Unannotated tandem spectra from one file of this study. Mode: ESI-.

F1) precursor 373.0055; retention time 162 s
251.0020 0.12
327.0004 0.13
354.9951 0.19
373.0057 1.00

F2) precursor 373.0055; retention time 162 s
248.0147 0.09
251.0021 0.10
327.0002 0.13
354.9949 0.19
373.0057 1.00

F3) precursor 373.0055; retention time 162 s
248.0148 0.10
251.0021 0.09
327.0003 0.12
354.9951 0.20
373.0057 1.00

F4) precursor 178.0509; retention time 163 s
116.0507 1.00
178.0510 0.26

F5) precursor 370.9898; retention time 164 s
88.9880 0.04
89.0244 0.04
96.9601 0.13
112.9993 0.04
115.0037 0.13
120.0316 0.08
126.9646 0.06
128.0353 0.05
145.9631 0.22
157.0142 0.04
163.9861 0.14
172.9914 0.13
178.0509 0.21
180.9812 0.06
188.9863 0.06
191.0197 0.18
196.9761 0.15
202.0788 1.00
203.0821 0.17
210.0771 0.06
210.9918 0.05
215.1400 0.04
217.0659 0.05
220.9761 0.04
224.9710 0.04
226.9867 0.06
265.0176 0.21
272.0776 0.07
283.0824 0.05
298.0933 0.32
299.0968 0.05
304.1039 0.55
305.1073 0.07
328.9796 0.04
361.0886 0.05
370.9899 0.18

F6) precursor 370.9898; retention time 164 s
248.0147 0.11
251.0019 0.10
327.0004 1.00
370.9900 0.14

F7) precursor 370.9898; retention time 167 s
202.0788 0.07
251.0020 0.13
327.0005 1.00
370.9899 0.15

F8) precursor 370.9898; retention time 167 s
248.0146 0.10
251.0017 0.11
327.0002 1.00
370.9897 0.13

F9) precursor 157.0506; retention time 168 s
157.0506 1.00

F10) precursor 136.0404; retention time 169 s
92.0506 1.00
136.0404 0.32

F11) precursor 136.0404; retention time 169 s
92.0507 1.00
136.0405 0.31

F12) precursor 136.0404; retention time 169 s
92.0507 1.00
136.0404 0.30

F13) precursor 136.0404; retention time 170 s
92.0506 0.88
136.0405 1.00

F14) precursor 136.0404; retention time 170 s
92.0506 0.83
136.0405 1.00

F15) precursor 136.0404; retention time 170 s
92.0506 0.90
136.0405 1.00

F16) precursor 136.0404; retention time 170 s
92.0506 0.90
136.0405 1.00

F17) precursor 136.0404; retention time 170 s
92.0507 0.97
136.0405 1.00

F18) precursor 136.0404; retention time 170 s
92.0506 0.97
136.0405 1.00

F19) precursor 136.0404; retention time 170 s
92.0506 0.84
136.0405 1.00

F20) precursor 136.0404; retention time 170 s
92.0507 0.94
136.0406 1.00

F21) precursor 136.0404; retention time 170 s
92.0507 0.93
136.0405 1.00

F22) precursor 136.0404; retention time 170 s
92.0506 0.88
136.0405 1.00

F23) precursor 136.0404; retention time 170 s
92.0506 0.96
136.0405 1.00

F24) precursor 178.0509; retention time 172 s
116.0506 1.00
178.0509 0.29

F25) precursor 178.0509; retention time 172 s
116.0506 0.91
178.0509 1.00

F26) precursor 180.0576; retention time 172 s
118.0575 1.00
136.0679 0.08
180.0577 0.26

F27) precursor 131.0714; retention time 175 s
85.0659 0.33
131.0716 1.00

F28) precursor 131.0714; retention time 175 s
85.0660 0.83
131.0715 1.00

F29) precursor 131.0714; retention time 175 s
85.0659 0.80
131.0715 1.00

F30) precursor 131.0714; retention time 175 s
85.0659 0.78
131.0714 1.00

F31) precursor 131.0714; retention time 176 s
85.0659 0.30
131.0714 1.00

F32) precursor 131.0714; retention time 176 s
85.0659 0.29
131.0715 1.00

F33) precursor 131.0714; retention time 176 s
85.0660 0.31
131.0716 1.00

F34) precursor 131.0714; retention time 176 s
85.0659 0.31
131.0715 1.00

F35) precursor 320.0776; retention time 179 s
320.0776 1.00

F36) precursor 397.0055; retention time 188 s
165.0557 1.00
166.0591 0.11
189.0768 0.41
190.0802 0.04
397.0056 0.18

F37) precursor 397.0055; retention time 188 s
202.0788 0.08
248.0148 0.30
251.0020 0.21
397.0056 1.00

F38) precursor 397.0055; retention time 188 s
248.0147 0.24
251.0019 0.27
397.0056 1.00

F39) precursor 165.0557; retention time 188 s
147.0452 0.68
165.0556 1.00

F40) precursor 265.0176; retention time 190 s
124.0166 0.23
265.0175 1.00
